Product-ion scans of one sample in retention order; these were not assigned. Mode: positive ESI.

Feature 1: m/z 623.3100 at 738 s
LARGE, >50%: [567.236,623.311]
MEDIUM, 15-50%: [510.190,511.158,566.375]
SMALL, <15%: [241.176,242.276,243.167,271.161,272.196,273.181,335.178,336.183,337.242,433.148,434.165,435.136]

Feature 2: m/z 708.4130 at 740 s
LARGE, >50%: [621.353,622.473]
MEDIUM, 15-50%: [488.249,644.681,649.670,665.526,689.900]
SMALL, <15%: [297.921,337.245,352.184,382.212,427.722,489.581,557.173,626.416,652.544,690.880,691.652]

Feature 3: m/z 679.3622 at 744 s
LARGE, >50%: [662.299]
MEDIUM, 15-50%: [410.453,549.253,556.197,581.970,589.040,597.161,619.305,643.359,661.074]
SMALL, <15%: [299.972,357.188,361.365,445.872,574.411,607.673,609.095,621.601]

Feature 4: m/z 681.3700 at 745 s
LARGE, >50%: [622.219,673.145]
MEDIUM, 15-50%: [262.319,317.321,596.665,608.292,621.321,623.261,662.915,663.592,664.465]
SMALL, <15%: [598.780,620.440,637.038,639.431,645.162,649.679,650.900]

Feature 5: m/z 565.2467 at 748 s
LARGE, >50%: [509.184]
MEDIUM, 15-50%: [335.126]
SMALL, <15%: [215.085,241.220,271.165,279.084,453.069,505.300,547.326]

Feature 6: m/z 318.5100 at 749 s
LARGE, >50%: [111.110]
MEDIUM, 15-50%: [92.105,94.075,96.113,108.135,112.123,159.208,250.098,259.020,260.041,300.244]
SMALL, <15%: [79.096,137.112,235.914,247.104,262.220,286.274,301.024]

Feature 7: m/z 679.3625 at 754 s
LARGE, >50%: [662.487]
MEDIUM, 15-50%: [594.359,621.434,661.493]
SMALL, <15%: [321.248,452.713,473.358,574.697,594.988,607.310,611.526,618.420,619.380,620.726,623.350,643.304,647.641,660.616]

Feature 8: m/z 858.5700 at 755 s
LARGE, >50%: [773.217,781.633,840.422]
MEDIUM, 15-50%: [661.857,720.559,721.624,740.251,774.160,795.084,798.360,799.629,800.516,801.189,820.009,822.498,838.633,841.599]
SMALL, <15%: [784.431]

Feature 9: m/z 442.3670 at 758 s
LARGE, >50%: [313.223,369.317]
MEDIUM, 15-50%: [312.183,357.075,382.335,385.149,424.494,425.333]
SMALL, <15%: [219.268,257.114,304.289,330.284,358.057,366.903,383.326,384.332,406.232,423.857]

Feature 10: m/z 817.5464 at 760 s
LARGE, >50%: [688.369]
MEDIUM, 15-50%: [744.439]
SMALL, <15%: [576.320,632.423,732.280,799.759,800.683]

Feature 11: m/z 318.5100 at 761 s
LARGE, >50%: [95.104,111.118]
MEDIUM, 15-50%: [165.828,191.236,255.295,286.324]
SMALL, <15%: [112.126,133.101,136.093,175.220,213.047,240.183,250.209,258.048,260.229,270.105,282.127,301.272]

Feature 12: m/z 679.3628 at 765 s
LARGE, >50%: [662.428]
MEDIUM, 15-50%: [594.299,621.097,661.451]
SMALL, <15%: [358.308,361.393,559.494,563.165,595.099,597.278,618.728,619.456,623.342,635.242,636.495,643.404,659.349,670.904]

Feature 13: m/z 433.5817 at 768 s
LARGE, >50%: [133.113]
MEDIUM, 15-50%: [400.919]
SMALL, <15%: [372.706,377.178]

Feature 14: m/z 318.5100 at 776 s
LARGE, >50%: [111.125]
MEDIUM, 15-50%: [133.151,261.070,300.212]
SMALL, <15%: [78.096,92.050,93.118,124.140,125.138,141.184,144.169,174.222,191.196,228.276,242.047,276.124,301.058,303.206]

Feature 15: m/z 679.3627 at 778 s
LARGE, >50%: [661.412,662.493]
MEDIUM, 15-50%: [594.182,619.222,621.456,643.218]
SMALL, <15%: [291.301,479.938,563.024,595.107,620.708,622.835,623.534,635.217,637.268]

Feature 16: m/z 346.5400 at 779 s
LARGE, >50%: [343.750]

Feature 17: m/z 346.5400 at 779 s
LARGE, >50%: [291.044]
MEDIUM, 15-50%: [216.113,217.164,278.164,328.220,329.286]
SMALL, <15%: [107.073,208.129,217.940,219.024,250.123,261.122,287.210,288.862,290.085,298.870,305.067,310.067]

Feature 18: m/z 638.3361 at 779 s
LARGE, >50%: [582.245]
MEDIUM, 15-50%: [526.184]
SMALL, <15%: [337.021,393.086,394.090,461.949,525.178,581.243]

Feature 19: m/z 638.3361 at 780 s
LARGE, >50%: [582.248]
MEDIUM, 15-50%: [581.264]
SMALL, <15%: [550.122,553.083,578.971,580.453,620.456,621.456,629.586]

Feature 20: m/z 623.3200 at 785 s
LARGE, >50%: [567.190]
MEDIUM, 15-50%: [566.301]
SMALL, <15%: [510.286,511.257,565.174,567.903,593.222]

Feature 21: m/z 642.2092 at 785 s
LARGE, >50%: [355.070]
MEDIUM, 15-50%: [237.079,266.999,281.051,341.017]
SMALL, <15%: [147.066,149.045,221.085,223.063,224.186,231.770,285.010,299.061,359.025,371.102,429.091,607.358]

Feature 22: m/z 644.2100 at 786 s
LARGE, >50%: [595.128]
MEDIUM, 15-50%: [373.055,447.136,609.143]
SMALL, <15%: [223.076,225.050,355.136,356.410,357.099,371.122,372.139,445.177,446.199,579.129,594.228]

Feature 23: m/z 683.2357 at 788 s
LARGE, >50%: [595.028,623.132,624.978,627.363,665.631]
MEDIUM, 15-50%: [339.300,438.429,440.426,460.984,467.159,493.263,536.958,596.105,598.239,625.845,634.796,647.305,666.580]

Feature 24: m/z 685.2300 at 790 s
LARGE, >50%: [667.326,668.538]
MEDIUM, 15-50%: [255.316,430.037,439.527,440.401,467.444,468.568,591.478,597.005,600.269,601.170,624.760,626.699,627.410,649.039,656.676,661.614]

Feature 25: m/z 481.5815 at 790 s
LARGE, >50%: [121.087,181.108]
SMALL, <15%: [120.081,163.075]

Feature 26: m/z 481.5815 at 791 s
LARGE, >50%: [181.126]
MEDIUM, 15-50%: [121.097]
SMALL, <15%: [120.073,182.100]

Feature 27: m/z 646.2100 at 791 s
LARGE, >50%: [597.069]
MEDIUM, 15-50%: [373.147,611.178]
SMALL, <15%: [223.115,225.160,357.159,358.187,359.040,371.108,372.169,374.173,375.173,447.123,449.130,581.268,595.503,629.608]

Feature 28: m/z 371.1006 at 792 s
LARGE, >50%: [266.999,285.009,355.070]
SMALL, <15%: [149.045,268.978,281.051,299.062,339.039]

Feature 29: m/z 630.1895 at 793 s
LARGE, >50%: [355.070]
MEDIUM, 15-50%: [223.064,266.999,281.051,285.009,299.061]
SMALL, <15%: [207.032,225.043,297.083,341.018,359.027,371.101]

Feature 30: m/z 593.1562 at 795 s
LARGE, >50%: [355.057]
MEDIUM, 15-50%: [575.479,585.130]
SMALL, <15%: [371.052,508.072,532.495,533.274,534.179,535.245,574.785,576.969]

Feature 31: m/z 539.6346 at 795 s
LARGE, >50%: [102.015,175.797,178.151,188.156,250.829,371.878,481.219]

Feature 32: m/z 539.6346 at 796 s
LARGE, >50%: [479.290,480.404,481.309,521.512,522.398]
MEDIUM, 15-50%: [284.248,364.373,371.163,378.362,454.112,455.185,477.261,482.321,483.277,503.031,504.101,506.248,523.414]

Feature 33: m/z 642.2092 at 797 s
LARGE, >50%: [355.070]
MEDIUM, 15-50%: [237.079,266.999,281.051,285.009,341.018]
SMALL, <15%: [115.076,144.126,220.278,223.064,299.062,407.502,450.544,471.511]

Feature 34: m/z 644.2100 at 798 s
LARGE, >50%: [595.006]
MEDIUM, 15-50%: [373.113,447.122]
SMALL, <15%: [223.130,224.926,355.183,356.186,357.145,371.180,372.194,445.149,446.131,559.416,579.043,593.161,609.251,626.577,627.625]

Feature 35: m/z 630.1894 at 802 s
LARGE, >50%: [355.070]
MEDIUM, 15-50%: [223.064,281.051]
SMALL, <15%: [207.032,225.043,266.999,285.009,299.061,341.015,371.101]

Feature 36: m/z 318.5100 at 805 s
LARGE, >50%: [95.131,111.153,262.997]
MEDIUM, 15-50%: [94.117,108.138,143.161,153.075,191.086,204.076,232.897,258.950,271.263,274.087,286.164,300.102,301.184]
SMALL, <15%: [175.153,202.960]

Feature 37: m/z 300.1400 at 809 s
LARGE, >50%: [282.276,283.207]
MEDIUM, 15-50%: [160.066,214.874,240.853,242.014,243.124,244.272,255.231]
SMALL, <15%: [90.107,168.033,179.179,199.120,253.311,256.967,258.068,262.295,265.701]

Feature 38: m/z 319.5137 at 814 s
LARGE, >50%: [263.067]
SMALL, <15%: [264.085]

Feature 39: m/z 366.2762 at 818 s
LARGE, >50%: [120.987]
MEDIUM, 15-50%: [211.167,229.201]
SMALL, <15%: [88.976]

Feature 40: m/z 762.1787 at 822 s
LARGE, >50%: [727.194]
MEDIUM, 15-50%: [711.102,726.557]

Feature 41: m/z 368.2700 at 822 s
LARGE, >50%: [123.038]
MEDIUM, 15-50%: [91.012]
SMALL, <15%: [106.086,143.121,188.853,206.817,215.199,229.214,319.109,322.309,329.126]

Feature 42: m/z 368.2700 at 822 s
LARGE, >50%: [123.044]
MEDIUM, 15-50%: [211.206,229.239]
SMALL, <15%: [90.993,121.057,322.311,325.132,350.274]

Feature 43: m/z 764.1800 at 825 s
LARGE, >50%: [729.057]
MEDIUM, 15-50%: [713.052]
SMALL, <15%: [727.776]

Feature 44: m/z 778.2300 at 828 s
LARGE, >50%: [743.105]
MEDIUM, 15-50%: [505.131]
SMALL, <15%: [281.077,355.052,357.182,371.130,372.146,373.103,429.034,430.031,431.075,445.111,446.079,447.110,503.111,504.146,521.080,741.686]

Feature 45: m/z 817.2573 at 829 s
LARGE, >50%: [283.002]
MEDIUM, 15-50%: [535.506,557.441]
SMALL, <15%: [575.507]

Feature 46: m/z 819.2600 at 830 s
LARGE, >50%: [283.074]
MEDIUM, 15-50%: [284.030,284.985,536.603,558.861]
SMALL, <15%: [265.045,300.014,374.980,524.401,535.614,537.689,575.360,576.531,611.404,630.857,640.874,761.047,801.661]

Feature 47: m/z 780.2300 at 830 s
LARGE, >50%: [745.088]
MEDIUM, 15-50%: [507.170]
SMALL, <15%: [281.047,283.098,299.023,357.054,359.079,373.114,374.124,431.181,433.146,447.170,448.186,504.184,505.043,506.082,522.126,743.350]

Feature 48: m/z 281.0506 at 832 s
LARGE, >50%: [205.143,206.116,207.111]
MEDIUM, 15-50%: [139.128,149.087,150.079,151.088,169.059,239.056,254.902,263.243,267.170]
SMALL, <15%: [123.165,171.214,241.028,244.825,262.189,268.269]

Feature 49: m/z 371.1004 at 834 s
LARGE, >50%: [266.999,285.010,355.070]
SMALL, <15%: [149.045,268.979,281.051,299.062,339.038]

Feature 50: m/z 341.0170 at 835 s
LARGE, >50%: [323.319]
MEDIUM, 15-50%: [305.324]
SMALL, <15%: [270.315,303.319,306.281,322.393,324.306,324.984]

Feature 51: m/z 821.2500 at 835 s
LARGE, >50%: [375.173,602.319,803.564]
MEDIUM, 15-50%: [241.269,278.995,285.163,376.731,384.066,449.191,451.137,469.256,483.190,484.079,543.328,603.467,738.799,761.591]
SMALL, <15%: [743.419]

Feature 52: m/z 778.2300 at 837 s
LARGE, >50%: [743.035]
MEDIUM, 15-50%: [505.128]
SMALL, <15%: [281.080,283.028,297.112,356.275,371.035,373.144,430.216,431.070,445.187,446.106,447.149,503.134,504.090,520.455,521.214,727.283]

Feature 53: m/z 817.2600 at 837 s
LARGE, >50%: [283.028]
MEDIUM, 15-50%: [535.522,557.583]
SMALL, <15%: [302.868,480.410,575.432,596.175,679.481,735.860]

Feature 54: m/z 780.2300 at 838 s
LARGE, >50%: [745.070]
MEDIUM, 15-50%: [505.056]
SMALL, <15%: [225.144,298.139,357.198,358.058,371.311,372.236,373.124,430.099,431.158,446.004,447.172,448.985,504.178,506.079,507.079,743.766]

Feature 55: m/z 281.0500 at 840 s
LARGE, >50%: [206.116,207.079,263.322]
MEDIUM, 15-50%: [105.035,217.178,223.250,245.291,267.027]
SMALL, <15%: [83.113,109.097,138.991,148.940,210.175,220.993,225.160,239.037,240.776,265.024]

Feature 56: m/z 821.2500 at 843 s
LARGE, >50%: [736.056,803.549]
MEDIUM, 15-50%: [266.976,495.719,651.659,705.477,729.676,736.901,745.672,761.517,763.574,764.630,783.250]
SMALL, <15%: [377.148,523.574,747.874,762.610,776.074]

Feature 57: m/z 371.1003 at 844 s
LARGE, >50%: [266.999,285.009,355.070]
SMALL, <15%: [149.045,281.051,299.062,339.039]

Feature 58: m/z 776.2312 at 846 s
LARGE, >50%: [503.132,741.103]
MEDIUM, 15-50%: [355.108,371.085,429.118,445.073,519.086]
SMALL, <15%: [184.009,267.114,280.995,297.122,298.961,341.103,389.098,691.156,739.113,758.629,759.545]

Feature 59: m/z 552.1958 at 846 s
LARGE, >50%: [355.070]
MEDIUM, 15-50%: [221.084,223.064,281.051,285.009,299.061,341.017]
SMALL, <15%: [111.963,160.150,207.034,225.043,239.094,266.999,270.707,359.027,413.027,429.088,441.967]

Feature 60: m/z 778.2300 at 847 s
LARGE, >50%: [743.116]
MEDIUM, 15-50%: [445.229,505.154]
SMALL, <15%: [223.122,281.067,298.867,354.969,357.033,373.003,430.099,431.149,447.164,503.058,519.993,521.088,740.882,741.940,760.824]

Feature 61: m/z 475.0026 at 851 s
LARGE, >50%: [457.354,459.074,460.079]
MEDIUM, 15-50%: [209.231,333.406,341.699,363.237,389.922,414.324,415.233,417.122,419.294]
SMALL, <15%: [343.224,398.787,412.285,432.972,439.377,443.442]

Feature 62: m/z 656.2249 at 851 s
LARGE, >50%: [355.070]
MEDIUM, 15-50%: [281.051,285.010,341.017]
SMALL, <15%: [149.044,221.084,223.063,251.095,266.999,299.061,359.028,371.100,429.090]

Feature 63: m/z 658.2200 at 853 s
LARGE, >50%: [595.126]
MEDIUM, 15-50%: [357.006]
SMALL, <15%: [223.061,355.141,355.997,371.105,372.109,373.063,445.191,446.110,447.159,579.149,594.153,623.107,641.431]

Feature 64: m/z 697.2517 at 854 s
LARGE, >50%: [612.036,637.100,639.055,679.399]
MEDIUM, 15-50%: [357.247,612.853,634.154,637.742,639.967,641.516,652.875,680.514]
SMALL, <15%: [483.279,575.328,581.157,661.448,665.625,678.618]

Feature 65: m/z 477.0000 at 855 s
LARGE, >50%: [459.267]
MEDIUM, 15-50%: [417.338,441.069,460.159,461.125]
SMALL, <15%: [210.141,303.248,357.147,365.439,376.268,392.259,416.291,418.974,421.344,433.056,445.428,462.040,468.899]

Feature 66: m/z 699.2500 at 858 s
LARGE, >50%: [613.908,639.153,641.186,673.655,681.026,682.530,690.666]
MEDIUM, 15-50%: [467.492,529.151,579.690,611.034,614.839,636.098,640.413,663.241,672.682,681.648,689.352]

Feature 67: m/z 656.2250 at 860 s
LARGE, >50%: [355.070]
MEDIUM, 15-50%: [223.064,281.051]
SMALL, <15%: [119.096,221.083,245.881,246.292,247.237,267.000,285.010,286.052,299.060,321.227,341.019,359.027,371.097,518.700,532.465]

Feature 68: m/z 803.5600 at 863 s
LARGE, >50%: [219.155,220.141,786.519]
MEDIUM, 15-50%: [221.096,785.811]
SMALL, <15%: [203.103,204.148,729.671,730.503,784.491]

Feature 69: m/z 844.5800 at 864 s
LARGE, >50%: [626.314,788.335]
MEDIUM, 15-50%: [345.823,605.973,690.790,698.992,728.143,776.527,782.284,782.997,784.386,787.077,808.002,825.660,826.698]
SMALL, <15%: [568.056,756.400,798.965]

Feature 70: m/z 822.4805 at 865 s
LARGE, >50%: [822.490]
MEDIUM, 15-50%: [766.440]
SMALL, <15%: [219.175,330.106,386.135,386.176,518.292,548.273,604.334]

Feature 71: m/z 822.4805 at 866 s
LARGE, >50%: [604.294,766.459]
SMALL, <15%: [386.138,518.349,548.331]

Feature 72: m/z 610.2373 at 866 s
LARGE, >50%: [281.051,355.070]
MEDIUM, 15-50%: [149.045,223.064,299.062,415.036]
SMALL, <15%: [133.018,155.187,217.755,221.084,249.279,282.846,285.010,326.965,329.664,341.016,344.978,592.454]

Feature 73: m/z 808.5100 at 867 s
LARGE, >50%: [808.515]
MEDIUM, 15-50%: [370.174]
SMALL, <15%: [152.007,153.011,219.174,220.178,241.156,242.160,243.163,371.177,372.180,588.341,589.345,590.347]

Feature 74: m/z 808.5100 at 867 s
LARGE, >50%: [589.329,590.299]
MEDIUM, 15-50%: [370.158,371.156,588.381]
SMALL, <15%: [241.131,242.148,372.135]

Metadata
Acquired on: LTQ Velos ETD
Run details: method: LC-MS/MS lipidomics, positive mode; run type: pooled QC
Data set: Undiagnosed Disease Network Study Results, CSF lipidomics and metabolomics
